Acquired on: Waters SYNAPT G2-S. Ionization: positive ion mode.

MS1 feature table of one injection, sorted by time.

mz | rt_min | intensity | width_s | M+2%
761.000 | 9.90 | 1.1e3 | 32 | -
761.220 | 9.90 | 1.0e3 | 17 | -
759.215 | 9.90 | 8.3e2 | 25 | -
760.463 | 9.90 | 7.6e2 | 29 | -
759.447 | 9.98 | 1.2e3 | 20 | -
760.228 | 9.98 | 1.0e3 | 29 | -
760.210 | 9.98 | 9.7e2 | 17 | -
760.093 | 9.98 | 8.8e2 | 29 | -
758.820 | 9.98 | 7.5e2 | 20 | -
625.517 | 10.04 | 2.1e3 | 46 | -
626.521 | 10.04 | 1.5e3 | 29 | -
759.030 | 10.04 | 9.0e2 | 24 | -
662.437 | 10.12 | 1.0e3 | 17 | -
759.852 | 10.12 | 6.4e2 | 24 | -
133.064 | 10.12 | 5.1e2 | 15 | -
759.966 | 10.18 | 1.2e3 | 34 | -
760.199 | 10.18 | 9.9e2 | 34 | -
264.269 | 10.24 | 9.0e2 | 33 | -
800.526 | 10.32 | 1.9e3 | 29 | -
828.534 | 10.32 | 1.7e3 | 37 | -
604.598 | 10.38 | 8.7e2 | 32 | -
802.530 | 10.46 | 2.2e3 | 29 | -
786.499 | 10.46 | 1.9e3 | 90 | -
791.555 | 10.46 | 1.6e3 | 37 | -
644.594 | 10.46 | 1.1e3 | 20 | -
813.540 | 10.46 | 5.9e2 | 37 | -
789.533 | 10.52 | 1.6e3 | 45 | -
833.568 | 10.52 | 9.7e2 | 33 | -
834.538 | 10.60 | 1.6e3 | 24 | 45
778.474 | 10.60 | 1.4e3 | 54 | -
822.594 | 10.60 | 9.9e2 | 28 | -
801.533 | 10.60 | 6.5e2 | 33 | -
807.066 | 10.60 | 6.3e2 | 24 | -
820.619 | 10.60 | 5.4e2 | 20 | -
136.112 | 10.60 | 5.0e2 | 25 | -
819.065 | 10.66 | 1.8e3 | 20 | -
816.582 | 10.66 | 1.4e3 | 25 | -
848.562 | 10.66 | 1.1e3 | 20 | -
174.128 | 10.66 | 8.5e2 | 57 | -
687.547 | 10.66 | 5.8e2 | 15 | -
133.064 | 10.66 | 5.3e2 | 25 | -
814.543 | 10.71 | 1.4e3 | 24 | -
826.541 | 10.71 | 1.4e3 | 20 | -
273.167 | 10.71 | 9.3e2 | 49 | -
125.108 | 10.71 | 7.9e2 | 57 | -
122.097 | 10.71 | 5.8e2 | 25 | -
111.091 | 10.71 | 4.9e2 | 20 | -
795.613 | 10.79 | 1.4e3 | 20 | -
832.067 | 10.79 | 1.1e3 | 12 | -
840.574 | 10.79 | 5.1e2 | 20 | -
315.177 | 10.79 | 4.3e2 | 15 | -
768.588 | 10.85 | 1.7e3 | 37 | -
790.528 | 10.93 | 1.4e3 | 52 | -
179.064 | 10.93 | 1.3e3 | 93 | -
595.409 | 10.93 | 1.2e3 | 44 | -
215.126 | 10.99 | 1.0e3 | 106 | -
701.397 | 11.07 | 1.8e3 | 40 | -
789.519 | 11.07 | 1.5e3 | 106 | -
814.489 | 11.13 | 2.3e3 | 33 | -
806.497 | 11.13 | 1.5e3 | 33 | -
778.471 | 11.27 | 1.3e3 | 25 | -
441.296 | 11.27 | 1.3e3 | 17 | -
627.418 | 11.33 | 1.3e3 | 12 | -
822.565 | 11.33 | 1.2e3 | 65 | -
778.483 | 11.33 | 9.1e2 | 102 | -
810.502 | 11.33 | 9.1e2 | 40 | -
792.543 | 11.33 | 7.4e2 | 57 | -
261.109 | 11.33 | 6.6e2 | 37 | -
413.265 | 11.33 | 6.2e2 | 32 | -
123.056 | 11.33 | 5.5e2 | 76 | -
217.105 | 11.41 | 1.9e3 | 90 | -
794.517 | 11.41 | 1.4e3 | 17 | -
125.083 | 11.41 | 1.3e3 | 130 | -
123.092 | 11.41 | 1.2e3 | 77 | -
317.121 | 11.41 | 9.5e2 | 33 | -
738.505 | 11.41 | 9.2e2 | 28 | -
185.115 | 11.41 | 6.2e2 | 65 | -
803.551 | 11.41 | 4.7e2 | 25 | -
245.101 | 11.41 | 4.6e2 | 25 | -
136.022 | 11.41 | 4.4e2 | 80 | -
280.098 | 11.41 | 3.5e2 | 17 | -
273.168 | 11.47 | 1.4e3 | 23 | -
173.079 | 11.47 | 1.3e3 | 94 | -
844.538 | 11.47 | 9.1e2 | 20 | -
174.128 | 11.47 | 8.2e2 | 78 | -
818.490 | 11.47 | 7.0e2 | 20 | -
754.477 | 11.47 | 6.0e2 | 53 | -
365.136 | 11.47 | 5.6e2 | 45 | -
824.577 | 11.47 | 4.9e2 | 73 | -
152.119 | 11.47 | 4.6e2 | 56 | -
162.103 | 11.47 | 4.3e2 | 25 | -
110.071 | 11.47 | 4.1e2 | 65 | -
822.548 | 11.54 | 2.3e3 | 37 | -
764.514 | 11.54 | 2.0e3 | 44 | -
716.521 | 11.54 | 1.7e3 | 48 | -
375.215 | 11.54 | 8.0e2 | 32 | -
808.552 | 11.54 | 7.3e2 | 36 | -
752.525 | 11.54 | 7.2e2 | 15 | -
625.512 | 11.54 | 7.0e2 | 45 | -
111.092 | 11.54 | 6.7e2 | 37 | -
137.108 | 11.54 | 5.9e2 | 56 | -
257.136 | 11.54 | 5.9e2 | 56 | -
148.087 | 11.54 | 5.8e2 | 33 | -
645.417 | 11.54 | 4.5e2 | 20 | -
315.176 | 11.54 | 4.3e2 | 65 | -
177.114 | 11.54 | 2.7e2 | 48 | -
229.141 | 11.60 | 2.2e3 | 122 | -
144.982 | 11.60 | 2.2e3 | 130 | -
279.093 | 11.60 | 1.6e3 | 89 | -
795.566 | 11.60 | 1.2e3 | 32 | -
199.181 | 11.60 | 1.0e3 | 32 | -
811.515 | 11.60 | 9.1e2 | 36 | 58
784.527 | 11.60 | 8.2e2 | 28 | -
171.100 | 11.60 | 8.0e2 | 73 | -
158.097 | 11.60 | 6.6e2 | 60 | -
136.113 | 11.60 | 4.6e2 | 73 | -
213.146 | 11.60 | 4.4e2 | 73 | -
165.114 | 11.60 | 4.1e2 | 43 | -
139.123 | 11.60 | 3.9e2 | 65 | -
105.954 | 11.66 | 1.7e3 | 130 | -
630.458 | 11.66 | 1.6e3 | 28 | -
801.517 | 11.66 | 1.4e3 | 40 | -
382.316 | 11.66 | 1.0e3 | 130 | -
125.108 | 11.66 | 9.3e2 | 80 | -
130.066 | 11.66 | 5.2e2 | 65 | -
842.591 | 11.66 | 5.0e2 | 20 | -
755.483 | 11.66 | 3.7e2 | 33 | -
810.539 | 11.74 | 1.4e3 | 43 | -
767.458 | 11.74 | 1.3e3 | 25 | -
666.487 | 11.74 | 6.4e2 | 15 | -
813.544 | 11.74 | 6.1e2 | 25 | -
840.581 | 11.74 | 4.0e2 | 40 | -
282.222 | 11.74 | 2.8e2 | 28 | -
705.482 | 11.80 | 1.8e3 | 25 | -
793.472 | 11.80 | 1.4e3 | 23 | -
845.515 | 11.80 | 9.1e2 | 40 | -
843.568 | 11.80 | 8.7e2 | 33 | -
811.534 | 11.80 | 5.7e2 | 56 | -
839.536 | 11.80 | 5.2e2 | 45 | -
767.472 | 11.80 | 4.6e2 | 43 | -
782.551 | 11.88 | 2.1e3 | 25 | -
706.485 | 11.88 | 1.9e3 | 16 | -
776.513 | 11.88 | 1.5e3 | 49 | -
807.578 | 11.88 | 1.2e3 | 45 | -
800.511 | 11.88 | 1.2e3 | 33 | -
793.492 | 11.88 | 1.1e3 | 28 | -
712.586 | 11.88 | 7.9e2 | 20 | -
810.454 | 11.88 | 6.0e2 | 23 | -
728.519 | 11.88 | 4.9e2 | 36 | -
383.318 | 11.88 | 3.1e2 | 41 | -
842.557 | 11.94 | 7.8e2 | 32 | -
796.509 | 11.94 | 6.3e2 | 28 | -
826.592 | 11.94 | 6.2e2 | 43 | -
820.550 | 11.94 | 4.3e2 | 36 | -
848.622 | 11.94 | 4.2e2 | 32 | -
814.558 | 11.94 | 3.9e2 | 32 | -
776.523 | 12.02 | 1.8e3 | 32 | -
842.571 | 12.02 | 1.1e3 | 49 | 47
792.494 | 12.02 | 1.1e3 | 45 | -
146.981 | 12.02 | 1.0e3 | 145 | -
789.481 | 12.02 | 8.7e2 | 40 | -
122.097 | 12.02 | 7.3e2 | 69 | -
764.501 | 12.02 | 4.6e2 | 25 | -
426.807 | 12.02 | 4.0e2 | 28 | -
744.584 | 12.02 | 3.9e2 | 36 | -
108.081 | 12.02 | 3.3e2 | 41 | -
832.074 | 12.02 | 3.0e2 | 33 | -
135.092 | 12.02 | 2.5e2 | 40 | -
773.508 | 12.07 | 1.8e3 | 40 | -
746.571 | 12.07 | 1.5e3 | 28 | -
833.082 | 12.07 | 1.0e3 | 23 | -
736.486 | 12.07 | 4.9e2 | 45 | -
651.531 | 12.07 | 4.8e2 | 56 | -
649.512 | 12.07 | 4.5e2 | 41 | -
361.145 | 12.07 | 4.4e2 | 56 | -
842.601 | 12.07 | 4.3e2 | 23 | -
832.528 | 12.07 | 3.6e2 | 28 | -
846.550 | 12.07 | 3.6e2 | 32 | -
165.140 | 12.07 | 2.8e2 | 56 | -
763.507 | 12.13 | 1.6e3 | 40 | -
742.539 | 12.13 | 9.3e2 | 20 | -
738.501 | 12.13 | 7.6e2 | 36 | -
798.596 | 12.13 | 7.1e2 | 56 | -
665.506 | 12.13 | 6.4e2 | 12 | -
800.460 | 12.13 | 5.0e2 | 20 | -
621.488 | 12.13 | 4.7e2 | 49 | -
681.476 | 12.13 | 4.4e2 | 28 | -
133.064 | 12.13 | 3.9e2 | 61 | -
800.584 | 12.13 | 3.6e2 | 28 | -
834.508 | 12.13 | 3.1e2 | 28 | -
755.539 | 12.21 | 2.0e3 | 40 | -
777.522 | 12.21 | 1.1e3 | 40 | -
784.491 | 12.21 | 1.0e3 | 25 | -
790.535 | 12.21 | 9.6e2 | 35 | -
831.504 | 12.21 | 9.0e2 | 25 | -
817.568 | 12.21 | 6.7e2 | 36 | -
625.520 | 12.21 | 6.0e2 | 65 | -
575.505 | 12.21 | 5.0e2 | 36 | -
785.485 | 12.21 | 4.4e2 | 33 | -
791.549 | 12.21 | 4.4e2 | 28 | -
